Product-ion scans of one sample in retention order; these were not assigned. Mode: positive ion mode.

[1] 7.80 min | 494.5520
strong (>30%): 117.0915 133.0854 175.1476 240.1346 246.1026 270.3143 291.2151 303.1717 413.3236 485.8536

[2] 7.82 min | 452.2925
strong (>30%): 103.0778 104.0791 162.9473 193.0872 241.1423 325.8456 345.0204 351.2729 352.8509 411.2894

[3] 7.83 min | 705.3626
strong (>30%): 585.4302
medium (5-30%): 133.0847 309.1226 316.2316 541.4042 586.4306 625.4982 627.5079 689.4651 703.4503

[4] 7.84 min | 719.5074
strong (>30%): 101.0184 101.0617 427.2184 460.2906 503.3223 513.3839 625.4753 661.3643 716.5432 716.6246

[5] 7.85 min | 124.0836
strong (>30%): 124.0868
medium (5-30%): 115.9666

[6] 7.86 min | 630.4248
strong (>30%): 175.1345 205.1425 229.2160 389.2550 447.3130 563.3831 627.9069 628.4255
medium (5-30%): 189.1545 377.2852

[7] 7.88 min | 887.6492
strong (>30%): 115.1109 173.1519 231.1980 887.6494
medium (5-30%): 117.0918 289.2508 290.2404 291.2174 347.2802 749.4161

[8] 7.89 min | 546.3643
strong (>30%): 89.0607 103.0776 125.1343 206.1554 246.0291 298.3461 457.7937 543.0331 543.3908 544.3873

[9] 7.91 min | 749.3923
strong (>30%): 184.0741 629.4583 651.4923 669.5130 747.5160
medium (5-30%): 103.0758 191.1286 406.0904 630.4680 739.5271

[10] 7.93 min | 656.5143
strong (>30%): 89.0593 100.0519 133.0882 191.1279 205.1474 291.2559 311.2924 329.1923 639.5037 640.5076

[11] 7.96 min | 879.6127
strong (>30%): 191.1326 234.0150 242.8534 301.1604 387.2343 617.4575 695.4487 797.5309 840.9277 863.5273

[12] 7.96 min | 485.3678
strong (>30%): 85.1004 189.1206 209.1498 213.1087 223.0440 249.1800 435.8958 467.8671 482.3732 483.2925

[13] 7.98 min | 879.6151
strong (>30%): 228.1224 301.2100 355.0588 372.7088 606.3883 758.5532 777.0244 779.5464 876.9519 877.6295

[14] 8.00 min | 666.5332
strong (>30%): 145.1218 649.5224
medium (5-30%): 217.1790 249.1789 383.2519 433.3408 643.6021 644.6122 650.5242 663.4423

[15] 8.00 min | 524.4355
strong (>30%): 133.0874 283.1762 507.4179 508.4275 522.5915
medium (5-30%): 117.0929 122.1058 201.1494 314.8387 326.8062

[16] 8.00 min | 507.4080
strong (>30%): 89.0550 124.9344 131.1087 133.0867 169.1973 177.1120 195.1331 219.1378 284.1780 426.1725

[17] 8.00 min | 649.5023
strong (>30%): 145.1213 647.4761
medium (5-30%): 75.0716 148.1017 175.1308 229.2160 273.2055 333.1974 532.3145 647.9120

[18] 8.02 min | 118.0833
strong (>30%): 118.0868
weak (<5%): 77.5198

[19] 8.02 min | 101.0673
strong (>30%): 101.0685
medium (5-30%): 89.2007

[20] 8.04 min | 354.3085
strong (>30%): 313.2941 331.3004
medium (5-30%): 97.0444 113.0771 141.1082 147.0862 295.2803 314.2930 332.3025 336.3081

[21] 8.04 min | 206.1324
strong (>30%): 165.1177 171.1047 188.1321 189.1036
medium (5-30%): 80.9469 153.0904

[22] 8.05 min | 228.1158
strong (>30%): 100.1124 137.9629 155.9559 167.8637 186.9832 213.0639
medium (5-30%): 212.1132

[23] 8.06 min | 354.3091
strong (>30%): 331.3023
medium (5-30%): 99.0623 101.0419 113.0786 147.0814 313.2941 332.3074
weak (<5%): 163.9070 251.2767 295.2868

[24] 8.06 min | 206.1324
strong (>30%): 170.1150 188.1259
medium (5-30%): 188.1659 189.1301

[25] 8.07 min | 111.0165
strong (>30%): 101.0068
medium (5-30%): 111.0170

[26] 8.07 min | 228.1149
strong (>30%): 139.0419 186.9830 226.1859

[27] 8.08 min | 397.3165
strong (>30%): 168.9470 231.9099 237.1312 307.2735 338.3300 357.9972 380.3965 395.2252 395.3649
medium (5-30%): 315.1529

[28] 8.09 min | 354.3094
strong (>30%): 331.3016
medium (5-30%): 99.0621 101.0426 113.0852 145.1057 147.0794 295.2775 313.2901 331.2612 332.3062

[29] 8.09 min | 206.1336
strong (>30%): 80.9436 126.0884 136.0880 165.1137 179.1083 188.1306
medium (5-30%): 103.0748

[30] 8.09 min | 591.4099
strong (>30%): 588.4484 589.4377
medium (5-30%): 87.0808 103.0766 175.1325 336.9285 463.9046 466.2930 506.3122 588.5543

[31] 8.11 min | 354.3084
strong (>30%): 331.3026
medium (5-30%): 111.0636 113.0772 295.2811 313.2912 332.3043
weak (<5%): 99.0618 131.0867 173.1363 333.3027

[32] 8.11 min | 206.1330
strong (>30%): 126.0903 170.1301 188.1292 189.0336
medium (5-30%): 112.0742 117.9611 123.0885 189.0919

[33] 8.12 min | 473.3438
strong (>30%): 115.1120 116.1163 117.0904 173.1509 175.1350 186.1964
medium (5-30%): 119.0915 233.1765 407.3000 471.3293

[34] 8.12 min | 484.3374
strong (>30%): 81.0291 117.0932 173.1495 214.1567
medium (5-30%): 115.1101 215.1265 231.1935 349.2763 391.2297 441.2843

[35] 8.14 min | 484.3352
strong (>30%): 81.0294 173.1528 174.1593 214.1552 233.1722
medium (5-30%): 115.0610 115.1139 175.1358 228.1335 293.1915

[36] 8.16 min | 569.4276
strong (>30%): 261.2211 319.2618 566.6210
medium (5-30%): 124.1240 193.1221 234.1217 251.1617 262.2256 320.2681 567.6301

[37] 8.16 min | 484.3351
strong (>30%): 115.1143 173.1508 175.1313 327.2053 347.2866 481.3690
medium (5-30%): 184.8981 233.1768 308.2609 331.1964

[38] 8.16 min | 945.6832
strong (>30%): 115.1093 173.1534 231.1922
medium (5-30%): 117.0910 175.1301 215.1577 289.2358 543.3325 589.3810 650.9953

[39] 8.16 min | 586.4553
strong (>30%): 261.2167 317.2128 318.1960 319.2682
medium (5-30%): 162.1069 163.1135 180.1076 260.2229 295.8203 335.8393

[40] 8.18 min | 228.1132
strong (>30%): 145.9600 146.0728 182.9674 190.9973

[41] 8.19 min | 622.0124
strong (>30%): 619.4158 619.9246 620.4154
medium (5-30%): 117.0936 186.1234 221.1349 236.1489 396.9612 539.9940 618.8048

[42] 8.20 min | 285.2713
strong (>30%): 81.0687 103.0799 146.0739 181.1560 204.8635 209.1512 228.1254 236.1377 261.9034 263.8880

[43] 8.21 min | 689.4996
strong (>30%): 117.0898 131.1015 159.1348 189.1470 234.1802 309.2744 331.2104 371.2741 389.2622 447.2895

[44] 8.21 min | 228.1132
strong (>30%): 145.9283 151.1213 157.9772 182.9650 204.9857 210.0879 212.9964

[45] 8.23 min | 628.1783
strong (>30%): 223.0652 281.0480 299.0615 355.0684 371.1026 372.1029
medium (5-30%): 266.9973 356.0675 446.1188 626.4317

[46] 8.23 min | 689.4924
strong (>30%): 99.0980 118.0986 175.1336 235.0445 252.2303 389.2486 499.2952 505.3323 621.4148 687.5009

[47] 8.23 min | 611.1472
strong (>30%): 133.0874 223.0631 355.0703 356.0630 371.0910
medium (5-30%): 207.0303 266.9955 281.0528 372.1030 445.1161

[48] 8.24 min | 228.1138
strong (>30%): 186.9521 200.9772

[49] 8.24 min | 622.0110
strong (>30%): 619.4196 619.9167 620.4173
medium (5-30%): 89.0604 131.1035 175.1634 353.2848 522.3088 618.4669 618.7292

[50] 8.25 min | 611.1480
strong (>30%): 223.0659 254.1568 278.1507 286.0246 310.2074 355.0727 371.1024 373.0966 466.2520 550.6290

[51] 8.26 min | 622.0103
strong (>30%): 619.4233 619.9272 620.4170
medium (5-30%): 227.2340 228.1198 285.2746 352.9666 411.9732 461.2618 539.9996

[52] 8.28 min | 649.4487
strong (>30%): 89.0592 101.0601 117.0938 121.0662 236.1584 255.1548 429.2826 481.1333 646.4887 647.5010

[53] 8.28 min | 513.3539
strong (>30%): 115.1129 117.0913 173.1555 231.1936 233.1729 429.2821
medium (5-30%): 81.0297 214.1546 347.2817 386.8038

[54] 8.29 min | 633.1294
strong (>30%): 117.0886 184.8875 231.1417 239.8874 286.9596 289.0067 293.2035 303.8187 374.1099 532.3668

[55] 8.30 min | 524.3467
strong (>30%): 115.1149 119.1024 173.1603 190.9008 227.2447 301.7889 317.2327 381.3567 429.3936 522.5953

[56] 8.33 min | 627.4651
strong (>30%): 261.2194 319.2589
medium (5-30%): 115.0753 127.1457 175.1274 193.1225 233.1746 262.2233 320.2697 371.1128

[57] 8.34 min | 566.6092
strong (>30%): 117.0905 282.2763 296.3322 312.3518 315.3529 327.3372 538.8594 549.5097 564.5997 564.6509

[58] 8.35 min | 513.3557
strong (>30%): 115.1107 173.1556 175.1342 231.1959 289.2344 510.3405 510.8562
medium (5-30%): 185.1285 214.1569 511.3641

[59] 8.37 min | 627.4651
strong (>30%): 261.2222 319.2618
medium (5-30%): 127.1460 175.1308 193.1179 262.2262 299.0746 309.2088 355.0722 371.0977

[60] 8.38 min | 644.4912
strong (>30%): 261.2219
medium (5-30%): 141.1216 173.1274 252.0249 288.2522 301.9854 319.2589 324.8042 401.2628 439.3402

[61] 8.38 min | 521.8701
strong (>30%): 97.0669 115.1096 117.0930 173.1479 270.9455 281.0646 354.9809 430.2837 445.2800 447.8498

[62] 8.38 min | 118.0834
strong (>30%): 118.0873

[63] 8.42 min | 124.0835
strong (>30%): 124.0872
weak (<5%): 83.0621

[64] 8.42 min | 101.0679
strong (>30%): 101.0691
medium (5-30%): 100.1127 101.0011
weak (<5%): 101.0480

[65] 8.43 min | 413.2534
strong (>30%): 151.0906 184.0948 196.8621 217.9894 293.1655 301.1479 339.0539
medium (5-30%): 252.9658 284.9072 369.3914

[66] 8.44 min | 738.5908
strong (>30%): 145.1216 217.1826 289.2391
medium (5-30%): 146.1288 226.2164 228.1176 253.1429 435.3716 721.5876 735.5155

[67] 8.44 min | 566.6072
strong (>30%): 282.2782 299.3056 310.3101 564.6430
medium (5-30%): 283.2864 284.2834 298.3503 309.3372 311.3134 327.3366

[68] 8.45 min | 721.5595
strong (>30%): 145.1215
medium (5-30%): 146.1292 159.1376 271.2077 289.2344 290.2336 468.2699 667.7652 707.7859 719.4335

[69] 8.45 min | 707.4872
strong (>30%): 117.0953 173.1149 704.5333 705.5519
medium (5-30%): 119.0686 195.1494 235.1827 347.2483 380.3778 621.4117

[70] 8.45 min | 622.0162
strong (>30%): 101.0571 171.1743 252.1573 298.8143 331.9617 343.0926 457.9894 477.9989 614.4387 620.5089

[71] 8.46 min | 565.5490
strong (>30%): 281.2954 282.2827 298.3476 299.3047 310.3121 311.3129
medium (5-30%): 228.1171 283.2813 309.3312 314.3454

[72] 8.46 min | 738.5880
strong (>30%): 145.1217 735.5469
medium (5-30%): 87.0816 228.1214 289.2242 417.2457 597.4158 721.5811 735.4948 736.7324

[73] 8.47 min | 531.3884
strong (>30%): 115.1134 117.0914 175.1344
medium (5-30%): 101.0971 116.1163 173.1558 176.1398 249.2104 291.2125 488.0464

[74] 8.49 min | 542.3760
strong (>30%): 81.0312 115.1120 117.0909 173.1531 185.1355 231.1971
medium (5-30%): 214.1544 289.2371 347.2767 371.2396

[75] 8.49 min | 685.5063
strong (>30%): 261.2196 262.2260 319.2606
medium (5-30%): 117.0876 133.0845 163.1109 175.1363 320.2690 493.3808 559.3218

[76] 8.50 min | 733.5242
strong (>30%): 165.1061 173.1116 228.1261 269.2154 431.2798 466.3510 480.3625 645.9462 675.0673 731.5266

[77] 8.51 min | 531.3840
strong (>30%): 115.1122 117.0917 173.1520 175.1345 233.1761
medium (5-30%): 102.0979 135.1061 174.1557 234.1802 291.2158

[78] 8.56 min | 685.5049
strong (>30%): 261.2209 262.2257 319.2621
medium (5-30%): 117.0909 127.1457 251.1752 371.7765 655.4313 683.0070 683.5338

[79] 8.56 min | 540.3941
strong (>30%): 99.0803 115.1155 117.0935 169.1938 173.1544 233.1732 282.2793 285.2394 520.7183 537.6258

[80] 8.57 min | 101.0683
strong (>30%): 101.0702
medium (5-30%): 101.0014 101.1013
weak (<5%): 101.1187

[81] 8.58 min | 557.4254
strong (>30%): 160.1408 228.1202 283.2625 372.2280 378.8172 553.8773 554.3686 554.4872 554.8884
medium (5-30%): 153.0648

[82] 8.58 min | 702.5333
strong (>30%): 175.1129 177.1135 194.1339 261.2202 495.8285 507.4088 663.8015 699.4941 699.9844 700.4774

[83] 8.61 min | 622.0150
strong (>30%): 117.0906 190.8967 190.9191 212.1442 264.1755 323.1225 417.2863 483.3589 618.9270 620.0707

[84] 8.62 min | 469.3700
strong (>30%): 90.9756 190.9015 226.9171 228.1269 282.8019 283.2724 302.9623 428.9947 449.8210 466.5272

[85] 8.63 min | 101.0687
strong (>30%): 101.0697
medium (5-30%): 91.5019

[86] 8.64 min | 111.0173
strong (>30%): 79.0016 87.0053 100.0108
medium (5-30%): 102.1139

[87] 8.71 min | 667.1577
strong (>30%): 355.0719 429.0916 430.0876
medium (5-30%): 228.1229 239.0928 341.0131 356.0747 431.0779 445.1239 583.4034

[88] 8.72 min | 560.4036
strong (>30%): 115.1116 117.0909 173.1522 175.1326 233.1736
medium (5-30%): 115.0770 118.0934 231.1958 291.2195 560.3984

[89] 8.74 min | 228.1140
strong (>30%): 90.9918 156.9808 163.9630 185.9270 200.9835 201.9771 226.2235

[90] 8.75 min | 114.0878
strong (>30%): 114.0927
medium (5-30%): 113.0721

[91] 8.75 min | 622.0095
strong (>30%): 115.0751 196.8659 228.1170 290.9208 303.8171 331.9437 333.9564 618.9869 619.4202 619.5342

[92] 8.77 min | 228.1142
strong (>30%): 147.1161 159.9476 163.9639 200.0910

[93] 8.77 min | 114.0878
strong (>30%): 114.0912
medium (5-30%): 102.0080

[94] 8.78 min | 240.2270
strong (>30%): 181.1534 194.0541

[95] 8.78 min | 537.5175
strong (>30%): 281.2975 282.2795 283.2796 299.3090 477.4040 489.8082
medium (5-30%): 223.0651 290.7930 471.7820 471.8247

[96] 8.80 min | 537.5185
strong (>30%): 282.2818
medium (5-30%): 161.1160 223.0606 228.1223 281.2933 283.2830 299.3046 408.7873 465.7981 489.7982

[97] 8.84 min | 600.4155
strong (>30%): 115.1106 173.1541 231.1922
medium (5-30%): 81.0312 101.0969 117.0930 174.1549 233.1734 243.1723 291.2148

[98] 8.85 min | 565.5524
strong (>30%): 282.2768 310.3077
medium (5-30%): 228.1171 309.3242 311.3141 321.1301 327.3386 394.7132 545.3069 563.4615

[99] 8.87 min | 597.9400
strong (>30%): 81.0323 115.1125 117.0909 173.1532
medium (5-30%): 214.1514 231.1958 233.1736 243.1724 347.2746 371.2396

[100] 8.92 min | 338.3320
strong (>30%): 95.0866 103.0775 156.1396 189.0354 212.0856 237.2155 238.0952 240.2348 258.8585 321.3029

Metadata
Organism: Homo sapiens
Mass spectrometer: maXis
Study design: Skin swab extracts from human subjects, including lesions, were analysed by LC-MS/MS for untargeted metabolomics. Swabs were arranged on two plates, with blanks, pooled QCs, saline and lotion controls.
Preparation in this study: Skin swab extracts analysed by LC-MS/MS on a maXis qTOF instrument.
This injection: material: skin swab extract
Title: skin swabs
Accession: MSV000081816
